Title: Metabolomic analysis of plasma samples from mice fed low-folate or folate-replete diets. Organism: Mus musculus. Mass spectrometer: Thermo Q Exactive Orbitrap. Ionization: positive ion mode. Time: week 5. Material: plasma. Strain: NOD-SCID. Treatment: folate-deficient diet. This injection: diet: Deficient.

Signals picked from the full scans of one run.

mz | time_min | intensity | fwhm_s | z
227.102 | 5.77 | 1.1e5 | 9 | -
84.620 | 5.79 | 1.8e5 | 23 | -
92.639 | 5.79 | 1.5e5 | 17 | -
764.521 | 5.79 | 1.5e5 | 18 | -
139.076 | 5.79 | 1.5e5 | 19 | -
259.104 | 5.79 | 1.3e5 | 6 | -
87.287 | 5.79 | 1.2e5 | 20 | -
89.729 | 5.79 | 1.2e5 | 28 | -
138.066 | 5.79 | 1.1e5 | 12 | -
798.598 | 5.79 | 1.1e5 | 23 | -
127.039 | 5.79 | 1.0e5 | 12 | -
90.066 | 5.81 | 2.4e5 | 35 | -
96.901 | 5.81 | 9.6e4 | 10 | -
96.863 | 5.81 | 9.6e4 | 17 | -
96.827 | 5.81 | 9.3e4 | 21 | -
85.028 | 5.83 | 1.2e6 | 7 | -
135.107 | 5.83 | 3.2e5 | 14 | -
176.066 | 5.83 | 2.4e5 | 22 | -
303.071 | 5.83 | 1.5e5 | 16 | -
861.089 | 5.83 | 1.1e5 | 7 | -
872.782 | 5.85 | 6.0e5 | 31 | -
84.508 | 5.85 | 3.5e5 | 18 | -
92.082 | 5.85 | 1.9e5 | 28 | -
92.638 | 5.85 | 1.5e5 | 17 | -
237.196 | 5.85 | 1.4e5 | 22 | -
192.102 | 5.85 | 1.2e5 | 29 | -
92.601 | 5.85 | 1.1e5 | 13 | -
165.076 | 5.85 | 8.9e4 | 8 | -
130.050 | 5.87 | 1.0e6 | 5 | -
843.404 | 5.87 | 1.6e5 | 9 | -
221.092 | 5.87 | 1.6e5 | 29 | -
393.290 | 5.87 | 1.1e5 | 18 | -
102.091 | 5.89 | 3.5e5 | 8 | -
164.071 | 5.89 | 1.5e5 | 18 | -
269.955 | 5.89 | 1.4e5 | 8 | -
836.545 | 5.89 | 1.4e5 | 15 | -
187.058 | 5.89 | 1.3e5 | 15 | -
101.060 | 5.91 | 1.1e6 | 43 | -
204.045 | 5.91 | 7.7e5 | 19 | -
204.203 | 5.91 | 4.3e5 | 13 | -
840.733 | 5.91 | 2.3e5 | 19 | -
77.073 | 5.91 | 2.2e5 | 16 | -
204.154 | 5.91 | 1.2e5 | 9 | -
174.113 | 5.91 | 1.1e5 | 20 | -
204.139 | 5.93 | 4.4e5 | 12 | -
76.078 | 5.93 | 4.3e5 | 7 | -
204.105 | 5.93 | 3.0e5 | 16 | -
228.123 | 5.93 | 1.7e5 | 31 | -
267.957 | 5.93 | 1.3e5 | 12 | -
191.169 | 5.93 | 1.2e5 | 27 | -
205.121 | 5.95 | 9.3e5 | 14 | -
836.076 | 5.95 | 7.1e5 | 21 | -
100.112 | 5.95 | 2.4e5 | 17 | -
76.059 | 5.95 | 1.3e5 | 14 | -
92.676 | 5.95 | 1.2e5 | 10 | -
140.082 | 5.95 | 1.1e5 | 12 | -
135.110 | 5.95 | 1.1e5 | 9 | -
140.118 | 5.95 | 9.9e4 | 19 | -
353.207 | 5.95 | 9.8e4 | 10 | -
144.102 | 5.96 | 9.9e5 | 36 | 1
836.411 | 5.96 | 4.5e5 | 26 | -
102.091 | 5.96 | 3.1e5 | 5 | -
840.398 | 5.96 | 1.8e5 | 15 | -
115.087 | 5.96 | 1.7e5 | 14 | -
251.047 | 5.96 | 1.3e5 | 17 | -
92.732 | 5.96 | 1.2e5 | 22 | -
121.028 | 5.96 | 1.2e5 | 12 | -
147.984 | 5.96 | 1.2e5 | 8 | -
160.133 | 5.98 | 6.0e5 | 14 | -
186.113 | 5.98 | 3.0e5 | 16 | -
89.729 | 5.98 | 1.5e5 | 15 | -
171.076 | 5.98 | 1.3e5 | 13 | -
153.132 | 5.98 | 1.1e5 | 22 | -
240.143 | 5.98 | 1.0e5 | 9 | -
204.199 | 6.00 | 8.7e5 | 13 | -
84.044 | 6.00 | 8.2e5 | 15 | -
621.314 | 6.00 | 3.5e5 | 28 | -
250.074 | 6.00 | 3.1e5 | 14 | -
204.145 | 6.00 | 2.2e5 | 7 | -
204.099 | 6.00 | 2.1e5 | 8 | -
213.113 | 6.00 | 2.0e5 | 13 | -
142.086 | 6.00 | 1.8e5 | 20 | -
186.160 | 6.00 | 1.8e5 | 10 | -
90.177 | 6.00 | 1.4e5 | 22 | -
228.098 | 6.00 | 1.3e5 | 10 | -
127.073 | 6.00 | 1.1e5 | 7 | -
269.124 | 6.00 | 1.1e5 | 17 | -
369.351 | 6.02 | 6.5e5 | 98 | -
112.051 | 6.02 | 5.8e5 | 16 | -
92.008 | 6.02 | 5.4e5 | 37 | -
167.082 | 6.02 | 4.2e5 | 20 | -
873.116 | 6.02 | 3.7e5 | 7 | -
843.069 | 6.02 | 3.6e5 | 14 | -
621.063 | 6.02 | 2.8e5 | 20 | -
177.088 | 6.02 | 2.6e5 | 17 | -
105.954 | 6.02 | 2.6e5 | 15 | -
87.175 | 6.02 | 2.4e5 | 9 | -
204.157 | 6.02 | 2.1e5 | 15 | -
190.108 | 6.02 | 1.9e5 | 14 | -
92.676 | 6.02 | 1.5e5 | 6 | -
136.108 | 6.02 | 1.3e5 | 51 | -
284.124 | 6.02 | 1.2e5 | 23 | -
185.077 | 6.02 | 1.2e5 | 6 | -
829.752 | 6.04 | 3.7e5 | 22 | -
135.143 | 6.04 | 2.3e5 | 77 | -
92.007 | 6.04 | 2.2e5 | 52 | -
136.064 | 6.04 | 2.1e5 | 12 | -
92.083 | 6.04 | 2.0e5 | 18 | -
815.632 | 6.04 | 1.8e5 | 24 | -
905.593 | 6.04 | 1.8e5 | 62 | -
172.153 | 6.04 | 1.5e5 | 21 | -
423.183 | 6.04 | 1.5e5 | 19 | -
89.842 | 6.04 | 1.4e5 | 31 | -
92.602 | 6.04 | 1.4e5 | 16 | -
168.090 | 6.06 | 8.9e5 | 16 | -
829.419 | 6.06 | 8.8e5 | 31 | -
834.761 | 6.06 | 7.4e5 | 36 | -
433.331 | 6.06 | 4.2e5 | 65 | -
92.046 | 6.06 | 3.6e5 | 32 | -
91.971 | 6.06 | 3.5e5 | 31 | -
204.088 | 6.06 | 1.9e5 | 20 | -
792.587 | 6.06 | 1.8e5 | 12 | -
146.053 | 6.06 | 1.7e5 | 15 | -
445.165 | 6.06 | 1.5e5 | 53 | -
138.116 | 6.08 | 7.7e5 | 16 | -
873.784 | 6.08 | 6.2e5 | 15 | 1
248.170 | 6.08 | 3.8e5 | 185 | -
842.736 | 6.08 | 3.1e5 | 37 | -
106.086 | 6.08 | 2.6e5 | 15 | -
184.108 | 6.08 | 2.5e5 | 20 | -
271.140 | 6.08 | 2.5e5 | 19 | -
144.066 | 6.08 | 2.3e5 | 15 | -
138.122 | 6.08 | 1.9e5 | 8 | -
184.058 | 6.08 | 1.8e5 | 16 | -
92.639 | 6.08 | 1.6e5 | 15 | -
87.286 | 6.08 | 1.4e5 | 8 | -
732.608 | 6.08 | 1.4e5 | 14 | -
91.107 | 6.10 | 3.7e5 | 13 | -
87.510 | 6.10 | 3.2e5 | 6 | -
118.098 | 6.10 | 2.9e5 | 13 | -
119.093 | 6.10 | 2.8e5 | 20 | -
370.355 | 6.10 | 2.7e5 | 26 | -
89.618 | 6.10 | 2.7e5 | 12 | -
878.103 | 6.10 | 2.7e5 | 7 | -
135.060 | 6.10 | 2.2e5 | 76 | -
87.094 | 6.10 | 1.8e5 | 13 | -
785.647 | 6.10 | 1.3e5 | 27 | -
199.170 | 6.10 | 1.1e5 | 30 | -
168.077 | 6.12 | 6.1e5 | 15 | -
515.316 | 6.12 | 1.4e5 | 9 | -
544.340 | 6.12 | 1.2e5 | 8 | -
874.119 | 6.14 | 7.7e5 | 32 | 1
118.072 | 6.14 | 4.9e5 | 11 | -
874.453 | 6.14 | 4.7e5 | 19 | -
84.508 | 6.14 | 4.5e5 | 14 | -
158.118 | 6.14 | 3.8e5 | 71 | -
118.075 | 6.14 | 2.5e5 | 11 | -
92.732 | 6.14 | 1.8e5 | 12 | -
96.901 | 6.14 | 1.3e5 | 19 | -
870.989 | 6.16 | 4.9e5 | 16 | -
118.094 | 6.16 | 4.3e5 | 21 | -
332.096 | 6.16 | 3.7e5 | 13 | -
156.077 | 6.16 | 3.5e5 | 16 | -
87.175 | 6.16 | 3.0e5 | 16 | -
118.100 | 6.16 | 2.7e5 | 12 | -
74.087 | 6.16 | 2.4e5 | 11 | -
537.169 | 6.16 | 2.3e5 | 8 | -
618.182 | 6.16 | 2.0e5 | 28 | -
203.184 | 6.16 | 2.0e5 | 22 | -
235.050 | 6.16 | 1.7e5 | 13 | -
87.622 | 6.16 | 9.2e4 | 9 | -
138.043 | 6.18 | 7.6e5 | 18 | -
132.097 | 6.18 | 5.5e5 | 9 | -
502.158 | 6.18 | 3.5e5 | 18 | -
132.061 | 6.18 | 3.4e5 | 11 | -
134.109 | 6.18 | 1.9e5 | 15 | -
217.107 | 6.18 | 1.7e5 | 21 | -
384.221 | 6.18 | 1.4e5 | 30 | -
559.150 | 6.20 | 9.4e5 | 12 | 1
87.511 | 6.20 | 3.9e5 | 9 | -
747.270 | 6.20 | 3.9e5 | 16 | 1
159.028 | 6.20 | 2.7e5 | 19 | -
156.077 | 6.20 | 2.7e5 | 7 | -
245.186 | 6.20 | 2.3e5 | 13 | -
115.075 | 6.20 | 2.1e5 | 36 | -
232.129 | 6.20 | 2.0e5 | 15 | -
321.202 | 6.20 | 1.9e5 | 13 | -
746.568 | 6.20 | 1.9e5 | 29 | -
768.588 | 6.20 | 1.8e5 | 38 | -
276.196 | 6.22 | 3.6e5 | 105 | -
91.971 | 6.22 | 3.0e5 | 8 | -
89.617 | 6.22 | 3.0e5 | 14 | -
423.182 | 6.22 | 2.0e5 | 9 | -
838.626 | 6.22 | 1.8e5 | 16 | -
88.039 | 6.22 | 1.5e5 | 11 | -
134.081 | 6.24 | 4.5e5 | 14 | -
148.061 | 6.24 | 3.8e5 | 17 | -
118.053 | 6.26 | 1.1e6 | 9 | -
118.079 | 6.26 | 6.9e5 | 19 | -
221.035 | 6.26 | 2.3e5 | 20 | -
212.015 | 6.26 | 1.9e5 | 19 | -
185.077 | 6.26 | 1.5e5 | 13 | -
840.400 | 6.26 | 1.5e5 | 9 | -
291.155 | 6.28 | 5.0e5 | 15 | -
131.090 | 6.28 | 2.6e5 | 35 | -
150.051 | 6.28 | 2.4e5 | 8 | -
199.181 | 6.28 | 2.2e5 | 55 | -
171.138 | 6.28 | 1.5e5 | 15 | -
189.067 | 6.30 | 3.6e5 | 6 | -
218.139 | 6.30 | 2.6e5 | 15 | -
193.134 | 6.30 | 2.5e5 | 100 | -
84.081 | 6.30 | 2.3e5 | 37 | -
91.971 | 6.30 | 2.2e5 | 17 | -
194.023 | 6.30 | 1.8e5 | 5 | -
192.132 | 6.30 | 1.7e5 | 6 | -
267.134 | 6.30 | 1.6e5 | 9 | -
119.035 | 6.30 | 1.5e5 | 16 | -
118.092 | 6.31 | 1.2e6 | 16 | -
814.686 | 6.31 | 2.8e5 | 47 | -
231.143 | 6.31 | 2.4e5 | 36 | -
733.556 | 6.31 | 2.2e5 | 41 | -
90.177 | 6.31 | 1.9e5 | 20 | -
185.165 | 6.31 | 1.8e5 | 19 | -
746.603 | 6.31 | 1.7e5 | 16 | -
213.113 | 6.31 | 1.5e5 | 9 | -
89.842 | 6.31 | 1.3e5 | 54 | -
895.778 | 6.33 | 6.5e5 | 12 | 3
525.375 | 6.33 | 4.4e5 | 70 | -
87.510 | 6.33 | 3.9e5 | 7 | -
231.124 | 6.33 | 2.1e5 | 17 | -
794.604 | 6.33 | 2.0e5 | 6 | -
87.286 | 6.33 | 1.9e5 | 14 | -
128.071 | 6.33 | 1.7e5 | 72 | -
870.562 | 6.35 | 6.6e5 | 8 | -
119.069 | 6.35 | 6.1e5 | 16 | -
84.508 | 6.35 | 4.7e5 | 8 | -
87.175 | 6.35 | 3.3e5 | 22 | -
89.618 | 6.35 | 3.1e5 | 19 | -
110.071 | 6.35 | 2.9e5 | 20 | -
815.632 | 6.35 | 2.4e5 | 74 | -
796.583 | 6.35 | 2.4e5 | 54 | -
290.269 | 6.35 | 2.2e5 | 80 | -
87.063 | 6.35 | 2.0e5 | 62 | -
92.732 | 6.35 | 1.8e5 | 10 | -
141.069 | 6.35 | 1.6e5 | 7 | -
205.087 | 6.37 | 9.9e5 | 10 | -
107.065 | 6.37 | 5.2e5 | 14 | -
190.074 | 6.37 | 4.7e5 | 14 | -
87.026 | 6.37 | 4.2e5 | 12 | -
86.951 | 6.37 | 4.0e5 | 13 | -
773.587 | 6.37 | 4.0e5 | 73 | 1
205.019 | 6.37 | 3.8e5 | 16 | -
265.155 | 6.37 | 3.0e5 | 15 | -
84.620 | 6.37 | 2.4e5 | 63 | -
689.558 | 6.37 | 2.1e5 | 35 | -
188.041 | 6.37 | 1.7e5 | 14 | -
142.086 | 6.37 | 1.5e5 | 7 | -
117.057 | 6.39 | 1.0e6 | 12 | -
189.068 | 6.39 | 8.5e5 | 15 | -
205.107 | 6.39 | 7.7e5 | 16 | -
896.447 | 6.39 | 7.7e5 | 21 | -
188.060 | 6.39 | 6.6e5 | 21 | -
927.463 | 6.39 | 6.0e5 | 8 | -
151.058 | 6.39 | 5.9e5 | 12 | -
188.085 | 6.39 | 4.6e5 | 12 | -
144.044 | 6.39 | 3.7e5 | 9 | -
765.226 | 6.39 | 3.2e5 | 16 | -
253.007 | 6.39 | 3.1e5 | 16 | -
111.059 | 6.39 | 3.1e5 | 12 | -
837.614 | 6.39 | 3.0e5 | 102 | -
134.031 | 6.39 | 2.9e5 | 17 | -
155.075 | 6.39 | 2.9e5 | 13 | -
74.023 | 6.39 | 2.7e5 | 10 | -
108.060 | 6.39 | 2.6e5 | 12 | -
431.169 | 6.39 | 2.5e5 | 14 | -
798.598 | 6.39 | 2.1e5 | 14 | -
158.076 | 6.39 | 2.0e5 | 8 | -
90.177 | 6.39 | 1.8e5 | 9 | -
447.347 | 6.39 | 1.5e5 | 9 | -
789.615 | 6.41 | 1.2e6 | 111 | -
142.065 | 6.41 | 8.6e5 | 17 | -
150.053 | 6.41 | 5.2e5 | 9 | -
90.066 | 6.41 | 3.7e5 | 14 | -
157.072 | 6.41 | 2.9e5 | 14 | -
199.170 | 6.41 | 1.6e5 | 37 | -
87.286 | 6.41 | 1.6e5 | 6 | -
89.038 | 6.41 | 1.6e5 | 7 | -
78.174 | 6.41 | 1.1e5 | 9 | -
115.054 | 6.43 | 7.6e5 | 10 | -
140.044 | 6.43 | 7.3e5 | 15 | -
732.553 | 6.43 | 5.3e5 | 79 | 1
763.593 | 6.43 | 3.1e5 | 88 | -
133.027 | 6.43 | 2.9e5 | 8 | -
156.066 | 6.43 | 2.7e5 | 12 | -
150.067 | 6.43 | 2.6e5 | 9 | -
212.012 | 6.43 | 2.3e5 | 40 | -
150.011 | 6.43 | 2.3e5 | 13 | -
785.646 | 6.43 | 2.0e5 | 26 | -
92.732 | 6.43 | 1.7e5 | 7 | -
91.054 | 6.43 | 1.6e5 | 21 | -
249.061 | 6.45 | 9.6e5 | 22 | 1
160.076 | 6.45 | 8.0e5 | 15 | -
206.095 | 6.45 | 7.5e5 | 17 | -
212.084 | 6.45 | 5.6e5 | 24 | -
84.508 | 6.45 | 4.8e5 | 6 | -
744.553 | 6.45 | 2.5e5 | 53 | -
84.507 | 6.45 | 1.9e5 | 9 | -
176.128 | 6.45 | 1.9e5 | 22 | -
117.070 | 6.45 | 1.8e5 | 13 | -
87.399 | 6.47 | 8.8e5 | 113 | -
188.138 | 6.47 | 8.1e5 | 14 | -
155.045 | 6.47 | 7.2e5 | 20 | -
772.584 | 6.47 | 6.9e5 | 67 | -
205.106 | 6.47 | 5.8e5 | 17 | -
873.277 | 6.47 | 5.2e5 | 6 | -
168.069 | 6.47 | 4.7e5 | 16 | -
205.175 | 6.47 | 3.9e5 | 17 | -
365.207 | 6.47 | 3.7e5 | 94 | -
705.581 | 6.47 | 2.9e5 | 31 | -
267.134 | 6.47 | 2.2e5 | 5 | -
856.580 | 6.47 | 2.2e5 | 8 | -
159.088 | 6.47 | 1.9e5 | 8 | -
90.177 | 6.47 | 1.9e5 | 14 | -
283.074 | 6.47 | 1.8e5 | 12 | -
191.078 | 6.47 | 1.7e5 | 13 | -
794.603 | 6.47 | 1.7e5 | 34 | -
150.077 | 6.47 | 1.7e5 | 12 | -
87.286 | 6.47 | 1.6e5 | 11 | -
546.354 | 6.47 | 1.5e5 | 7 | -
188.078 | 6.49 | 1.2e6 | 14 | -
188.056 | 6.49 | 3.9e5 | 17 | -
188.092 | 6.49 | 2.2e5 | 18 | -
188.087 | 6.49 | 2.1e5 | 11 | -
188.051 | 6.49 | 1.8e5 | 6 | -
626.005 | 6.49 | 1.7e5 | 15 | -
125.107 | 6.49 | 1.6e5 | 47 | -
171.138 | 6.49 | 1.5e5 | 42 | -
838.627 | 6.49 | 1.4e5 | 8 | -
820.266 | 6.51 | 7.4e5 | 23 | 1
416.185 | 6.51 | 6.4e5 | 19 | -
160.095 | 6.51 | 6.2e5 | 7 | -
103.955 | 6.51 | 4.9e5 | 163 | -
205.021 | 6.51 | 2.7e5 | 9 | -
135.107 | 6.51 | 2.7e5 | 12 | -
731.605 | 6.51 | 2.6e5 | 67 | -
208.191 | 6.51 | 2.3e5 | 59 | -
135.060 | 6.51 | 1.7e5 | 16 | -
642.337 | 6.51 | 1.7e5 | 15 | -
245.051 | 6.51 | 1.6e5 | 8 | -
521.344 | 6.51 | 1.4e5 | 23 | -
188.004 | 6.53 | 7.6e5 | 20 | -
187.108 | 6.53 | 2.6e5 | 19 | -
587.308 | 6.53 | 1.6e5 | 13 | -
829.554 | 6.53 | 1.6e5 | 38 | -
416.028 | 6.53 | 1.4e5 | 14 | -
312.111 | 6.55 | 7.6e5 | 15 | -
752.660 | 6.55 | 3.8e5 | 29 | -
123.964 | 6.55 | 2.7e5 | 127 | -
834.820 | 6.55 | 2.0e5 | 8 | -
208.155 | 6.55 | 1.3e5 | 39 | -
282.120 | 6.57 | 9.3e5 | 18 | -
239.139 | 6.57 | 7.1e5 | 104 | -
215.094 | 6.57 | 3.5e5 | 52 | -
318.125 | 6.57 | 3.3e5 | 15 | -
447.347 | 6.57 | 1.2e5 | 11 | -
172.152 | 6.57 | 1.1e5 | 12 | -
871.277 | 6.59 | 7.4e5 | 7 | -
262.129 | 6.59 | 2.8e5 | 25 | -
334.093 | 6.59 | 1.4e5 | 14 | -
158.081 | 6.59 | 1.2e5 | 8 | -
112.087 | 6.61 | 6.5e5 | 100 | -
212.106 | 6.61 | 5.7e5 | 14 | -
121.966 | 6.61 | 4.3e5 | 123 | -
155.107 | 6.61 | 3.4e5 | 59 | -
400.244 | 6.61 | 3.2e5 | 45 | -
90.066 | 6.61 | 2.8e5 | 18 | -
324.846 | 6.61 | 2.6e5 | 38 | -
129.066 | 6.61 | 2.6e5 | 25 | -
801.619 | 6.61 | 2.4e5 | 29 | -
214.144 | 6.61 | 2.2e5 | 18 | -
878.772 | 6.63 | 3.4e5 | 43 | -
830.566 | 6.63 | 1.8e5 | 49 | -
796.523 | 6.63 | 1.8e5 | 39 | -
331.002 | 6.63 | 1.1e5 | 7 | -
153.132 | 6.63 | 1.0e5 | 7 | -
497.134 | 6.65 | 4.0e5 | 19 | -
834.717 | 6.65 | 2.6e5 | 6 | -
757.398 | 6.65 | 2.2e5 | 35 | -
168.066 | 6.65 | 1.5e5 | 36 | -
820.583 | 6.65 | 1.5e5 | 27 | -
455.181 | 6.67 | 4.8e5 | 15 | -
237.911 | 6.67 | 2.9e5 | 42 | -
130.061 | 6.67 | 2.7e5 | 12 | -
322.847 | 6.67 | 2.0e5 | 38 | -
171.077 | 6.67 | 1.5e5 | 12 | -
99.055 | 6.67 | 1.2e5 | 20 | -
235.913 | 6.68 | 1.2e6 | 40 | -
212.085 | 6.68 | 6.4e5 | 54 | -
212.087 | 6.68 | 6.0e5 | 21 | -
835.075 | 6.68 | 4.9e5 | 9 | -
